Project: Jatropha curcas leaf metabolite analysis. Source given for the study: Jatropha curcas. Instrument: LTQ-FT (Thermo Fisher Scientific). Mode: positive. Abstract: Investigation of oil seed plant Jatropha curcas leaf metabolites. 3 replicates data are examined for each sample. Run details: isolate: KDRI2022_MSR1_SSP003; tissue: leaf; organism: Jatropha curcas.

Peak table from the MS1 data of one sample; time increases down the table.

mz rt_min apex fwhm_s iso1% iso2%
553.262 34.83 1.2e4 78 - -
651.284 34.83 9.5e3 12 - -
325.123 34.83 7.6e3 10 - -
311.001 34.83 7.3e3 28 - -
405.459 34.83 7.1e3 18 - -
491.336 34.83 6.6e3 78 - -
765.352 34.83 6.4e3 16 - -
249.204 34.83 5.2e3 8 - -
646.329 34.83 5.1e3 14 - -
628.292 34.83 5.0e3 10 - -
633.246 34.83 4.3e3 16 - -
269.799 34.83 3.8e3 18 - -
1118.640 34.83 3.2e3 23 - -
760.397 34.86 5.7e3 12 - -
1123.726 34.90 4.8e3 36 - -
229.141 34.90 3.6e3 10 - -
609.304 34.90 3.2e3 19 - -
311.995 34.92 1.5e4 70 - -
304.641 34.92 1.1e4 21 - -
635.296 34.92 3.3e3 30 - -
405.214 34.92 3.0e3 16 - -
377.046 34.92 2.9e3 22 - -
609.236 34.92 2.6e3 35 - -
631.263 34.92 2.6e3 21 - -
405.208 34.96 8.7e3 16 - -
203.096 34.99 3.3e3 16 - -
566.238 35.02 8.1e3 18 - -
470.357 35.05 9.3e3 16 - -
229.141 35.05 4.1e3 41 - -
304.634 35.09 1.1e4 50 - -
382.029 35.09 9.3e3 44 - -
541.281 35.09 8.3e3 16 - -
266.233 35.09 8.2e3 18 - -
208.039 35.09 7.8e3 56 - -
305.136 35.09 7.6e3 44 - -
405.447 35.09 6.8e3 38 - -
415.198 35.09 5.2e3 30 - -
1030.435 35.09 5.0e3 8 - -
269.810 35.09 3.5e3 20 - -
1101.616 35.09 3.4e3 20 - -
